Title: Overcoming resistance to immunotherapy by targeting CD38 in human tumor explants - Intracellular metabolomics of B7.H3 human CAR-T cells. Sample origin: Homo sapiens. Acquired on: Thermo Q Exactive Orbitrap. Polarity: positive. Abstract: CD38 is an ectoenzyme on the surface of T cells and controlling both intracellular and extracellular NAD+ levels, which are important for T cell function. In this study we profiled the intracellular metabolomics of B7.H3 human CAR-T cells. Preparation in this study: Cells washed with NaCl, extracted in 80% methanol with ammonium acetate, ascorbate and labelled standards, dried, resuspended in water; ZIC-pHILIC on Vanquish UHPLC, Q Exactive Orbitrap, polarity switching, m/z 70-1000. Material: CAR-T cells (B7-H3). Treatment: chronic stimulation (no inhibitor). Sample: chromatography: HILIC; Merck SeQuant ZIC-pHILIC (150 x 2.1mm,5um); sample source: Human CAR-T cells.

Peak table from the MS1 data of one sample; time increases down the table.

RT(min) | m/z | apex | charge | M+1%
5.37 | 234.097 | 8.8e5 | - | -
5.37 | 89.071 | 6.5e5 | - | -
5.37 | 302.135 | 6.4e5 | - | -
5.37 | 108.068 | 6.1e5 | - | -
5.37 | 156.077 | 4.7e5 | - | -
5.37 | 253.080 | 4.2e5 | - | -
5.37 | 341.116 | 2.5e5 | - | -
5.37 | 224.103 | 2.5e5 | - | -
5.37 | 197.104 | 2.3e5 | - | -
5.37 | 246.135 | 2.1e5 | - | -
5.39 | 308.118 | 7.1e5 | - | -
5.39 | 329.115 | 6.0e5 | - | -
5.39 | 459.160 | 2.1e5 | - | -
5.41 | 303.100 | 3.5e5 | - | -
5.41 | 199.089 | 2.6e5 | - | -
5.43 | 111.056 | 1.8e6 | - | -
5.43 | 304.084 | 1.1e6 | 1 | 11
5.43 | 321.082 | 6.6e5 | - | -
5.43 | 303.088 | 2.9e5 | - | -
5.43 | 408.058 | 2.9e5 | - | -
5.43 | 323.088 | 2.4e5 | - | -
5.43 | 265.104 | 2.3e5 | - | -
5.45 | 322.094 | 6.6e5 | - | -
5.45 | 426.068 | 2.0e5 | - | -
5.47 | 326.066 | 2.6e5 | - | -
5.49 | 427.168 | 8.3e5 | - | -
5.49 | 180.146 | 6.0e5 | - | -
5.49 | 261.121 | 4.6e5 | - | -
5.49 | 420.151 | 4.0e5 | - | -
5.49 | 87.044 | 2.6e5 | - | -
5.49 | 354.103 | 2.4e5 | - | -
5.51 | 377.251 | 4.1e5 | - | -
5.51 | 370.234 | 2.6e5 | - | -
5.51 | 173.129 | 2.2e5 | - | -
5.51 | 154.061 | 2.0e5 | - | -
5.53 | 98.071 | 1.4e6 | - | -
5.53 | 86.060 | 1.1e6 | - | -
5.53 | 126.103 | 5.6e5 | - | -
5.53 | 198.113 | 2.9e5 | - | -
5.53 | 343.114 | 2.5e5 | - | -
5.53 | 289.130 | 2.4e5 | - | -
5.53 | 336.093 | 2.1e5 | - | -
5.55 | 91.107 | 4.6e5 | - | -
5.55 | 190.051 | 3.0e5 | - | -
5.55 | 216.124 | 2.2e5 | - | -
5.55 | 183.083 | 2.2e5 | - | -
5.57 | 251.135 | 2.6e5 | - | -
5.59 | 168.069 | 6.4e5 | - | -
5.59 | 328.114 | 2.4e5 | - | -
5.61 | 170.093 | 6.5e5 | - | -
5.61 | 159.077 | 6.0e5 | - | -
5.61 | 212.199 | 5.2e5 | - | -
5.61 | 194.093 | 5.1e5 | - | -
5.61 | 123.041 | 3.9e5 | - | -
5.61 | 205.182 | 2.0e5 | - | -
5.61 | 244.119 | 2.0e5 | - | -
5.62 | 227.087 | 7.4e5 | - | -
5.62 | 338.146 | 4.5e5 | - | -
5.62 | 263.124 | 3.1e5 | - | -
5.62 | 150.116 | 2.4e5 | - | -
5.66 | 115.123 | 3.6e5 | - | -
5.66 | 129.105 | 2.9e5 | - | -
5.66 | 266.114 | 2.6e5 | - | -
5.66 | 200.165 | 2.5e5 | - | -
5.66 | 85.029 | 2.2e5 | - | -
5.66 | 330.119 | 2.1e5 | - | -
5.68 | 281.135 | 6.7e5 | - | -
5.68 | 328.103 | 4.1e5 | - | -
5.68 | 315.119 | 3.3e5 | - | -
5.70 | 285.108 | 8.3e5 | 1 | 17
5.70 | 256.093 | 5.0e5 | - | -
5.70 | 307.114 | 3.8e5 | - | -
5.72 | 85.076 | 1.2e6 | - | -
5.72 | 103.087 | 4.6e5 | - | -
5.72 | 148.067 | 3.2e5 | - | -
5.72 | 164.056 | 2.2e5 | - | -
5.74 | 163.072 | 1.1e6 | - | -
5.76 | 137.083 | 1.1e6 | - | -
5.76 | 190.098 | 8.1e5 | - | -
5.76 | 275.124 | 6.4e5 | - | -
5.76 | 155.093 | 5.3e5 | - | -
5.76 | 175.098 | 3.6e5 | - | -
5.76 | 162.113 | 3.1e5 | - | -
5.76 | 115.087 | 2.9e5 | - | -
5.76 | 332.146 | 2.1e5 | - | -
5.76 | 223.119 | 2.1e5 | - | -
5.76 | 134.072 | 2.1e5 | - | -
5.78 | 145.061 | 3.5e5 | - | -
5.78 | 190.071 | 3.3e5 | - | -
5.78 | 147.077 | 3.2e5 | - | -
5.78 | 286.140 | 2.8e5 | - | -
5.78 | 148.068 | 2.6e5 | - | -
5.78 | 252.098 | 2.5e5 | - | -
5.78 | 172.072 | 2.2e5 | - | -
5.78 | 164.067 | 2.1e5 | - | -
5.78 | 329.048 | 2.0e5 | - | -
5.80 | 226.180 | 3.2e5 | - | -
5.80 | 271.093 | 2.1e5 | - | -
5.82 | 144.102 | 1.5e6 | - | -
5.82 | 239.103 | 2.3e5 | - | -
